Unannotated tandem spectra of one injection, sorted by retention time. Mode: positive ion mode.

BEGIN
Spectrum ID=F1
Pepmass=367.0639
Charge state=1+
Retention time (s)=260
m/z | Relative
70.0861 | 43
243.0801 | 134
285.0907 | 109
367.0631 | 999
END

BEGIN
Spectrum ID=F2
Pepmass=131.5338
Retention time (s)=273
m/z | Relative
69.0700 | 38
72.0444 | 41
72.9371 | 15
78.9987 | 11
86.0601 | 14
86.0964 | 999
87.0039 | 30
88.0042 | 328
90.0551 | 19
91.0627 | 22
97.0095 | 350
106.0145 | 47
115.9642 | 70
116.9720 | 30
125.9609 | 11
END

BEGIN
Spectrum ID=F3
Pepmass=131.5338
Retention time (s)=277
m/z | Relative
57.0702 | 16
69.0699 | 42
71.9292 | 10
72.0444 | 45
72.9371 | 16
73.0647 | 31
86.0599 | 10
86.0964 | 999
87.0040 | 21
88.0042 | 386
90.0548 | 16
97.0095 | 417
100.0140 | 12
106.0146 | 49
115.9642 | 97
116.9718 | 23
END

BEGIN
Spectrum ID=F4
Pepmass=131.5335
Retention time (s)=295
m/z | Relative
57.0702 | 10
69.0698 | 29
72.0445 | 24
72.9372 | 16
78.9988 | 17
86.0600 | 17
86.0964 | 999
87.0042 | 22
88.0042 | 350
90.0552 | 15
97.0096 | 468
100.0111 | 19
106.0148 | 62
113.9634 | 11
115.9642 | 133
116.9720 | 42
END

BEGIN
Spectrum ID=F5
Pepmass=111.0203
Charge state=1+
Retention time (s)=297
m/z | Relative
55.0545 | 22
56.0497 | 20
69.0699 | 23
78.0811 | 18
83.0605 | 46
87.0040 | 32
88.0042 | 566
91.0698 | 68
94.0289 | 35
97.0096 | 999
106.0150 | 102
END

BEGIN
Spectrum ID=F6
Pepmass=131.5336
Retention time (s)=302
m/z | Relative
57.9351 | 10
69.0700 | 42
72.0445 | 21
86.0599 | 13
86.0964 | 999
87.0039 | 32
88.0042 | 393
90.0550 | 17
97.0095 | 510
100.0111 | 23
106.0149 | 56
113.9635 | 12
115.9641 | 119
116.9720 | 41
END

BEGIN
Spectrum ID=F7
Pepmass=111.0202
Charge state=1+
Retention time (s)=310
m/z | Relative
55.0544 | 36
55.0648 | 24
68.0496 | 44
69.0696 | 29
70.0291 | 29
83.0605 | 52
88.0042 | 776
94.0287 | 48
97.0095 | 999
106.0151 | 82
111.0205 | 45
END

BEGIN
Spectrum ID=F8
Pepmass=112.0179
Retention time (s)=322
m/z | Relative
84.0809 | 83
86.9108 | 70
89.0017 | 737
97.0095 | 152
98.0073 | 999
107.0124 | 154
END

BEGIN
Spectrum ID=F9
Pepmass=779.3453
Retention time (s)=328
m/z | Relative
70.0653 | 44
86.0965 | 27
91.0697 | 76
110.0044 | 26
140.9995 | 26
141.0701 | 138
153.0004 | 94
169.0656 | 57
181.0656 | 68
197.0600 | 92
238.0477 | 29
250.2759 | 26
257.0956 | 66
260.9957 | 52
261.0215 | 649
273.0914 | 110
274.0984 | 43
284.1160 | 27
299.1382 | 32
300.1431 | 34
337.7210 | 28
355.0631 | 999
402.3617 | 29
441.8120 | 37
520.1307 | 31
545.4814 | 30
556.7968 | 28
559.1394 | 33
589.1593 | 32
772.9476 | 35
END

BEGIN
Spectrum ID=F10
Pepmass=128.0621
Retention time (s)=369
m/z | Relative
53.9738 | 63
82.0652 | 324
128.0623 | 999
END

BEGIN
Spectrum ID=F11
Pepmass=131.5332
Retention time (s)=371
m/z | Relative
69.0699 | 33
86.0964 | 999
88.0043 | 380
91.0662 | 10
97.0096 | 416
100.0141 | 12
106.0147 | 41
115.9641 | 104
116.9718 | 34
END

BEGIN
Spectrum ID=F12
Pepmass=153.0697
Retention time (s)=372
m/z | Relative
79.9967 | 61
88.0045 | 124
89.0020 | 999
97.0098 | 172
98.0073 | 903
102.9681 | 49
112.0181 | 70
117.9598 | 222
118.9678 | 93
135.9705 | 143
140.9758 | 79
153.0685 | 114
END

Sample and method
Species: Mus musculus
Acquired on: Q Exactive
Study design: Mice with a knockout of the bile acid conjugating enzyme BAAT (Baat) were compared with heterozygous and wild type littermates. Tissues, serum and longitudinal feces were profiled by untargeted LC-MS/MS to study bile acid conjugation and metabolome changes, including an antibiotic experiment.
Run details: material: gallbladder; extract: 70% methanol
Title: BAAT knockout mouse metabolome
Tags: Mouse, bile acid, BAAT
